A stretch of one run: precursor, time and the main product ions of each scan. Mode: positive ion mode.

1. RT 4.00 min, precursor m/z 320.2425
170.153,1000 171.166,137 320.239,128 300.009,82 157.087,73 280.982,70 191.035,66 240.912,63 291.946,63 273.923,61 271.915,58 251.080,53 300.923,46 301.064,42 283.050,37 170.114,17 103.008,16

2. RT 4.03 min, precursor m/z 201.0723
201.072,1000 152.138,303 181.038,143 105.039,142 153.145,110 195.013,107 156.990,97 170.150,94 145.014,78 109.101,74 183.023,74 171.158,67 163.021,47 105.123,26

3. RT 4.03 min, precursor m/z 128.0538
105.039,1000 114.043,964 115.006,932 78.025,493 126.054,480 99.000,375

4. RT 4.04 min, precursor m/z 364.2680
170.154,1000 364.268,435 171.159,111 133.084,20 238.169,13 324.939,11 177.109,10

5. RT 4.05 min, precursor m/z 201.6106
152.146,1000 187.960,974 180.059,965 195.054,835 189.038,809 149.097,696 170.149,557 173.933,539 183.099,461 146.955,400

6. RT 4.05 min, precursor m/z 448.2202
402.214,1000 251.081,824 207.063,387 233.068,315 374.871,260 403.219,256 189.040,250 381.369,235 404.211,233 157.085,209 237.067,192 285.142,192 446.252,190 212.091,182 382.325,178 404.438,170 359.185,168 324.091,162 429.275,161 312.260,157 388.976,155 260.102,151 234.076,143 240.107,141 208.867,139 315.112,137 448.218,133 303.139,112 375.200,112

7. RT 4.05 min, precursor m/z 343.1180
307.144,1000 227.036,872 209.068,450 343.116,354 191.062,329 192.061,265 173.089,263 217.110,242 210.022,196 296.004,161 323.164,156 295.895,155 157.083,153 328.171,153 173.051,152 155.077,149 197.780,139 319.038,133 189.021,129 211.027,127 226.214,121 209.025,115 245.047,112 229.028,110 306.872,110 324.875,110 326.293,110 308.132,90 171.032,86 207.054,83 308.151,78 307.199,73 285.288,28 292.297,28

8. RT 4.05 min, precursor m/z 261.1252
237.064,1000 219.055,875 238.071,364 219.127,268 235.049,265 191.065,260 253.074,215 203.111,199 115.007,196 249.928,178 222.951,172 183.005,167 259.115,157 209.021,151 183.128,111 214.923,88 220.742,56

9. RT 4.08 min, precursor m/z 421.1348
305.052,1000 193.057,653 421.138,489 211.062,395 175.094,278 404.827,271 173.048,228 209.067,225 202.108,215 304.996,211 306.050,209 323.064,182 157.080,180 266.881,175 241.039,173 263.077,171 194.058,169 192.052,161 305.132,157 238.194,152 167.090,146 289.089,144 376.153,144 381.160,142 191.062,138 320.965,138 321.288,127 377.308,117 287.040,104 212.070,102 308.141,102 157.166,96 287.123,71 269.277,61 252.966,54 332.780,40

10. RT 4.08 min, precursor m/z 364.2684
170.157,1000 192.018,403 297.178,364 238.186,324 135.119,301 210.100,273 238.065,273 232.956,265 266.170,265 357.795,261 115.072,225 268.277,67

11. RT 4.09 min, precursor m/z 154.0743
154.074,1000 105.037,514 131.977,473 88.025,264 95.046,232 133.019,228 133.978,217 121.026,204 134.059,194 99.985,166 118.091,155 97.021,80

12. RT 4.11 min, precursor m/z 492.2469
277.096,1000 446.240,888 447.239,607 357.214,403 251.089,400 306.992,390 297.031,376 358.881,369 404.709,363 377.114,353 239.150,332 258.953,332 309.337,312 308.153,298 399.908,298 328.917,285 432.973,281 449.271,281 251.887,278 321.128,278 333.201,278 446.282,278 469.085,275 272.168,244 394.943,244 252.097,237 353.117,237 488.271,234 221.139,227 348.940,227 490.321,227 104.079,224 295.109,220 487.063,220 372.889,217 397.928,217

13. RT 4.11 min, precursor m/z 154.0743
154.075,1000 134.063,112 114.042,88 105.040,76 151.027,64 96.041,58 107.951,52 91.059,40 121.028,37 135.943,35 144.024,27 94.039,26 97.991,20 145.157,16

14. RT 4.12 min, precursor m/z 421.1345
305.050,1000 193.052,239 287.042,194 421.138,193 211.067,187 191.056,122 323.049,95 400.995,92 306.063,91 229.076,90 327.984,85 145.856,81 241.128,81 346.884,79 402.827,76 360.940,74 305.097,72 345.209,72 261.112,70 145.878,68 394.452,66 355.113,55 165.036,54 259.036,52 339.288,52 207.054,51 401.773,51 368.880,50 228.112,49 241.019,45 344.236,42 305.157,39 145.970,23 288.357,20 342.747,19 357.433,18

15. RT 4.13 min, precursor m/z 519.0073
507.501,1000 498.497,567 507.988,368 508.845,326 490.006,302 401.868,299 454.891,295 368.907,290 179.081,282 212.135,277 510.520,275 339.186,258 472.313,253 283.096,246 350.901,234 480.474,224 321.937,222 348.900,219 478.485,219 498.986,219 209.070,217 95.049,214 218.101,214 265.148,212 407.233,197 474.969,197 231.018,195 349.840,195 415.243,195 133.091,192 247.933,192 249.101,190 433.950,190 276.815,178 89.054,173 318.869,173

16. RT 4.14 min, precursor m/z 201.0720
201.072,1000 198.935,91 194.988,71 150.081,60 182.940,52 121.026,21

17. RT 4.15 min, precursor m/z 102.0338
88.025,1000 91.522,418 99.529,339 81.521,293 89.290,188

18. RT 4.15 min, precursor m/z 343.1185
307.147,1000 227.036,926 209.020,333 209.064,276 284.867,268 173.053,255 214.176,234 191.058,217 323.206,206 229.039,183 240.888,174 227.066,161 235.047,151 171.115,149 210.029,149 327.202,149 278.055,146 303.082,144 157.080,142 202.107,142 325.239,142 248.047,125 322.978,123 308.152,106 319.859,104 226.218,87 269.913,64 341.261,45

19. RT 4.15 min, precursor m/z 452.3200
170.155,1000 452.319,779 442.273,513 262.088,492 450.319,488 123.110,462 211.063,412 335.859,412 355.023,407 220.045,397 406.997,387 389.019,352 434.769,342 380.931,332 317.136,317 433.270,292 357.942,281 416.995,276 277.096,236 391.056,176 283.719,171 282.724,166 283.048,166 450.284,151 281.016,136 368.868,126 282.929,116 194.812,90 285.194,70 406.260,60

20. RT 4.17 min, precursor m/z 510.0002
507.492,1000 133.090,519 508.014,460 266.925,399 498.488,372 385.435,331 305.152,308 202.058,303 129.050,295 298.089,295 415.093,290 177.120,285 449.249,267 480.501,267 257.087,265 230.005,257 224.094,247 397.099,244 239.146,242 507.313,239 452.945,234 491.337,232 451.976,226 321.938,224 370.935,224 339.976,219 451.495,219 433.932,211 416.009,206 303.931,204 264.997,191 482.982,188 472.498,186 378.170,181

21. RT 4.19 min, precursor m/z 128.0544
105.039,1000 114.046,696 123.052,272 117.048,263 110.980,160 112.995,118 105.014,102 96.033,100

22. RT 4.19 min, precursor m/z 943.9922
943.998,1000 879.015,128 807.200,111 193.079,106 789.256,99 893.307,98 759.172,94 668.041,86 739.866,84 736.785,80 655.262,75 708.925,72 613.169,71 479.850,69 758.231,69 215.122,66 426.010,66 466.308,65 877.460,64 696.176,62 679.712,61 512.719,60 904.383,59 765.253,58 655.996,57 715.118,56 239.138,55 299.160,55 183.075,40 677.977,40 789.948,39 884.544,34 716.835,32 862.657,29 361.410,20 147.860,19

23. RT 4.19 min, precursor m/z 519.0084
507.498,1000 133.089,438 498.493,223 442.484,203 507.989,149 503.243,144 508.517,142 513.272,140 355.402,138 118.996,135 328.901,131 114.050,122 168.102,120 402.806,120 157.085,118 378.909,118 227.097,115 195.121,114 500.299,114 129.088,111 327.209,111 395.487,109 239.147,107 175.991,105 185.116,105 320.929,105 475.078,101 365.962,100 89.054,94 199.039,93 371.237,93 453.958,93 510.018,93 272.855,92 413.931,90

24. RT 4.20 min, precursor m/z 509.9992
507.497,1000 133.085,468 498.494,459 177.117,259 191.059,230 451.496,215 299.926,197 189.041,189 411.853,185 280.922,183 349.191,167 465.936,158 491.545,158 144.076,154 209.066,154 509.997,147 196.113,143 394.000,141 207.053,136 339.208,121 376.997,121 500.501,121 317.849,118 211.128,117 245.087,117 393.187,117 449.230,116 320.849,112 380.092,112 484.186,112 237.067,110 89.059,102 369.933,102 259.162,101 297.894,99 321.178,98

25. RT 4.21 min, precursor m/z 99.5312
80.995,1000 91.020,364

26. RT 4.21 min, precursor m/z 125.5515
88.951,1000 118.007,789 105.038,744 114.048,711 89.960,686 107.972,667 102.967,660 99.079,359

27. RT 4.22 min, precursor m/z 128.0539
105.038,1000 117.043,940 114.041,812 123.054,774 104.111,143

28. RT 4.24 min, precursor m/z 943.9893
943.991,1000 646.724,102 808.947,96 432.276,95 540.091,84 722.330,80 655.979,74 391.943,65 821.767,64 549.648,57 808.909,56 623.931,54 734.703,52 568.745,51 507.502,50 652.855,50 483.226,49 699.395,49 850.887,49 747.826,48 355.071,45 808.704,42 618.204,38 661.351,34 940.495,32 835.336,29 298.983,12

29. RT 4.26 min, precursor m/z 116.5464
105.042,1000 116.545,367

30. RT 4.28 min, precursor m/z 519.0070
507.504,1000 498.492,602 499.501,288 454.938,243 360.917,204 133.090,167 228.914,165 491.756,164 508.005,146 444.251,143 479.064,143 509.517,142 323.962,139 516.505,136 507.556,133 385.265,132 291.944,131 508.532,128 472.804,119 514.716,119 451.542,117 502.725,112 157.080,107 321.932,107 517.321,107 381.206,106 327.118,104 292.871,100 517.369,100 95.006,99 176.959,96 498.998,96 147.104,94 433.937,93 397.856,90 433.406,88

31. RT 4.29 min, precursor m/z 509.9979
507.491,1000 177.110,570 498.483,505 507.801,355 250.912,310 446.828,306 498.984,298 80.056,278 297.011,254 162.040,250 342.000,227 232.123,201 506.825,199 405.222,193 507.296,193 243.154,178 459.824,177 263.152,174 386.666,168 180.072,166 393.857,166 319.957,160 283.098,156 498.580,156 305.870,148 480.473,148 446.888,146 236.157,140 494.024,136 228.920,134 373.205,132 426.964,132 508.290,132 155.979,128 451.499,126 248.910,124

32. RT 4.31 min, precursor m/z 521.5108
507.495,1000 507.998,911 498.989,822 177.110,520 510.271,516 351.394,500 239.968,438 500.478,419 354.921,403 326.887,395 408.952,380 465.043,380 483.001,376 281.832,372 408.072,372 509.007,364 392.824,360 483.086,341 504.969,333 117.088,329 283.175,306 433.503,295 321.929,287 492.241,283 292.976,279 518.959,279 327.981,267 394.103,267 339.933,264 400.785,264 362.848,256 392.789,256 99.045,252 177.090,244 284.847,236 300.842,233

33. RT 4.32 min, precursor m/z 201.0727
201.073,1000 194.982,123 154.075,88 165.119,76 155.976,47 130.967,46 155.870,16

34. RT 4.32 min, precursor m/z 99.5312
88.131,1000 88.019,973 99.532,927 97.029,899

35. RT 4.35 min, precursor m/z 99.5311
99.530,1000 88.024,479 90.524,283 97.027,174

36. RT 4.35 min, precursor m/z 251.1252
251.125,1000 234.953,327 216.939,161 231.944,114 198.928,78 217.093,76 229.988,69 165.908,66 223.072,66 223.929,66 179.020,51 194.906,41

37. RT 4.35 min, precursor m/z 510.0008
507.503,1000 498.491,944 499.013,405 508.499,318 412.868,251 344.959,240 325.969,229 274.906,227 216.126,222 430.000,218 485.885,218 507.991,218 332.964,216 387.956,209 404.452,207 150.956,200 436.120,198 139.106,191 188.982,191 507.759,191 500.490,187 252.193,184 315.051,184 258.961,182 445.221,182 267.076,180 390.890,180 193.052,178 237.074,171 454.946,171 341.939,164 308.953,158 407.974,158 265.839,153 506.978,153 318.909,151

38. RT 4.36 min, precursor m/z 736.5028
736.504,1000 157.081,235 565.827,217 563.777,194 149.105,192 147.101,176 518.301,158 161.117,153 486.242,147 619.817,147 428.768,145 566.785,144 658.952,135 337.222,131 602.770,129 205.142,124 524.863,124 695.903,122 173.122,118 621.107,111 593.882,106 636.848,104 571.180,97 544.848,90 719.492,90 733.584,86 410.827,68 529.069,57 578.320,52 482.564,50 510.766,47 557.499,38 308.779,34 500.187,32

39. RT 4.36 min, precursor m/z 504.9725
504.974,1000 370.886,840 486.967,592 359.867,544 498.515,524 405.730,472 430.748,460 332.861,416 388.887,416 424.471,416 331.404,408 344.409,392 494.411,364 314.849,360 199.129,344 501.248,328 410.855,324 345.129,304 388.914,304 470.799,292 482.167,284 503.346,284 117.092,280 207.048,280 277.092,272 237.060,268 350.867,264 491.772,264 296.839,256 499.494,256 313.876,252 285.251,248 406.899,248 503.057,244 503.305,240 328.964,236

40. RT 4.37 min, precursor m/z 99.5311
88.024,1000 79.018,871 97.030,691

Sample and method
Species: Homo sapiens
Instrument: maXis
Study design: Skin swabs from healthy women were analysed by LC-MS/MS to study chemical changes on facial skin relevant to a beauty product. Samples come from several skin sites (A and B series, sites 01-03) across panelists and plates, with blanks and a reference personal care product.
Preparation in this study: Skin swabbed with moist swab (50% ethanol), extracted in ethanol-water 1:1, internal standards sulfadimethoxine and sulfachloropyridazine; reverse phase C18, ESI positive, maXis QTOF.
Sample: extract: ethanol-water 1:1; method: C18 reverse phase, ESI positive, maXis; clinical group: healthy; material: facial skin swab
Dataset: Shiseido skin samples
